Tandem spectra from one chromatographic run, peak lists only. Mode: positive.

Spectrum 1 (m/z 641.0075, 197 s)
HIGH, > 30 %: m/z 151.9343,169.0177,200.8736,257.9816,283.9489,284.0520,311.0223,312.9607,357.9419,378.9628,403.9496,410.0506,425.4730,451.4483,470.4768,506.0010,518.0083,521.8897,582.3647,603.0208,630.9952,641.0131

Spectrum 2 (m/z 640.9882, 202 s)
HIGH, > 30 %: m/z 239.0468,245.9786,252.9626,284.9314,290.9367,327.0333,371.9895,430.4695,463.4941,483.2674,498.9443,511.4665,521.5981,531.5013,534.0399,547.0096,564.9621,565.0988,615.2047,621.2667,622.0151,623.0748

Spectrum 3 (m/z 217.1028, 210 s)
HIGH, > 30 %: m/z 217.1030
MID, 5–30 %: m/z 111.0439,131.0503,147.0595,153.0053,157.0351,158.0639,170.9863,187.0744,192.9980,195.0437,200.1271

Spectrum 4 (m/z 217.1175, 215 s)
HIGH, > 30 %: m/z 109.0970,193.0069,203.0062
MID, 5–30 %: m/z 84.9621,100.9895,117.9296,135.0807,150.0111,191.0913,192.8363,192.9448,195.9468,197.9823

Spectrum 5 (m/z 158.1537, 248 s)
HIGH, > 30 %: m/z 158.1561
MID, 5–30 %: m/z 102.0898,117.9532,134.9842,140.0752,141.0885,146.0817
LOW, ≤ 5 %: m/z 116.9842,135.9621

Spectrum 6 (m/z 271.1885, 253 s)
HIGH, > 30 %: m/z 271.1882
MID, 5–30 %: m/z 176.9760,228.9505,250.1206,269.1125
LOW, ≤ 5 %: m/z 135.0055,151.0744,153.0052,171.0385,176.0261,212.2365,235.1612,263.0862,264.9960

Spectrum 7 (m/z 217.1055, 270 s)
HIGH, > 30 %: m/z 217.1065
MID, 5–30 %: m/z 95.0906,116.9500,121.0996,128.9767,140.0784,158.0162,160.0770,163.0140,172.0182,173.0117,174.9922,177.0038,181.0176,193.0070,194.0105,195.0128,211.9705
LOW, ≤ 5 %: m/z 153.0169

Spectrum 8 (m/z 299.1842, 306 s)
HIGH, > 30 %: m/z 299.1807
MID, 5–30 %: m/z 99.0748,157.0501,171.0023,177.1127,181.0887,201.0427,234.9505,234.9989,239.9894,252.8453,253.1824,256.0000,257.0166,257.0740,257.2472,258.9937,263.1639,265.1365,276.1216,283.1845,297.2371

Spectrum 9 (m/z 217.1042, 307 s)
HIGH, > 30 %: m/z 217.1063
MID, 5–30 %: m/z 84.9566,134.8860,145.0488,146.9967,171.9852,174.9630,182.1101,186.0600,186.9231,190.0215,195.0047,198.1398

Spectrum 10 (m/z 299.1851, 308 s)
HIGH, > 30 %: m/z 299.1828
MID, 5–30 %: m/z 137.1348,155.1201,171.9744,199.0464,200.9936,207.0670,212.1597,228.0043,233.9138,235.1214,237.0682,239.1457,253.1743,254.1795,259.1588,267.1095,281.1459,282.2788,284.1574,297.1249

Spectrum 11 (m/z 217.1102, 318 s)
HIGH, > 30 %: m/z 100.9912,129.9804,133.9330,175.0029,182.1041,184.0193,186.0321,193.0106

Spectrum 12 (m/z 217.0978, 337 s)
HIGH, > 30 %: m/z 131.0358,152.9769,156.9447,174.9887,183.0158,192.9776,193.0016,198.0118
MID, 5–30 %: m/z 151.9407

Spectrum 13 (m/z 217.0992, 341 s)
HIGH, > 30 %: m/z 217.1025
MID, 5–30 %: m/z 119.0006,165.0051,174.9876,183.0297,190.1364,195.0206
LOW, ≤ 5 %: m/z 153.0233,185.0003,192.9989

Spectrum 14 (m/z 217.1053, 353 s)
HIGH, > 30 %: m/z 217.1045
MID, 5–30 %: m/z 88.0208,134.8879,135.0790,153.9784,163.0172,173.0990,182.0941,192.9971,204.0536
LOW, ≤ 5 %: m/z 175.0085

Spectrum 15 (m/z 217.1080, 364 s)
HIGH, > 30 %: m/z 217.1072
MID, 5–30 %: m/z 170.9923,193.0029
LOW, ≤ 5 %: m/z 121.0982,211.0136

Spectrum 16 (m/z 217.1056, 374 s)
HIGH, > 30 %: m/z 217.1049
MID, 5–30 %: m/z 124.0103,133.9310,157.0254,170.0553,174.9594,178.9569,183.0159,192.9993,193.0164,197.0409,198.1784

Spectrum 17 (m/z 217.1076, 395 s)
HIGH, > 30 %: m/z 217.1049
MID, 5–30 %: m/z 97.9932,136.0816,146.9701,169.9456,174.9950,176.0766
LOW, ≤ 5 %: m/z 171.9880,181.1147

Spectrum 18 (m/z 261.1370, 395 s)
HIGH, > 30 %: m/z 80.9380,169.0157,191.9481

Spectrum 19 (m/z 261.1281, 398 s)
HIGH, > 30 %: m/z 261.1286
MID, 5–30 %: m/z 149.0119,152.1193,201.1237,203.0695,226.1127,237.9596,245.0792,249.1024

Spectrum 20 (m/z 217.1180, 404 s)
HIGH, > 30 %: m/z 74.9756,102.9699,145.0589,189.0964

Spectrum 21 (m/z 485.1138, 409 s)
HIGH, > 30 %: m/z 485.1148
MID, 5–30 %: m/z 109.1046,123.0420,159.0103,166.0865,237.1157,252.9493,299.0866,378.0887,385.0124,399.8673,439.0035,446.9008,451.2801,482.3166
LOW, ≤ 5 %: m/z 240.0305,286.0501,308.1414,320.9870,401.0098,478.3489,483.3121

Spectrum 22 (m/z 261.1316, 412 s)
HIGH, > 30 %: m/z 261.1332
MID, 5–30 %: m/z 259.1120
LOW, ≤ 5 %: m/z 191.1151

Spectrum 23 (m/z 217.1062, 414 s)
HIGH, > 30 %: m/z 217.1050
MID, 5–30 %: m/z 133.9281,143.0809,147.0582,157.0090
LOW, ≤ 5 %: m/z 149.1595

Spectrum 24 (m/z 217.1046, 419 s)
HIGH, > 30 %: m/z 217.1045
MID, 5–30 %: m/z 133.9272,135.9325,150.1141,198.9774,200.1285

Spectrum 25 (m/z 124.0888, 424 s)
HIGH, > 30 %: m/z 124.0858
MID, 5–30 %: m/z 123.0913,124.0443
LOW, ≤ 5 %: m/z 123.9629

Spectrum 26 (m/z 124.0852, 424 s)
HIGH, > 30 %: m/z 124.0853
MID, 5–30 %: m/z 83.0593

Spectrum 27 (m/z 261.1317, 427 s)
HIGH, > 30 %: m/z 261.1305
LOW, ≤ 5 %: m/z 202.8653

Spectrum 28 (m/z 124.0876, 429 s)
HIGH, > 30 %: m/z 124.0883
MID, 5–30 %: m/z 83.0627,107.0583
LOW, ≤ 5 %: m/z 96.0534

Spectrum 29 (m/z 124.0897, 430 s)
HIGH, > 30 %: m/z 124.0865
MID, 5–30 %: m/z 84.0366,107.0622

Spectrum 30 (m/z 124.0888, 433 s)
HIGH, > 30 %: m/z 124.0852
LOW, ≤ 5 %: m/z 80.0550

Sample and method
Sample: blank or medium control
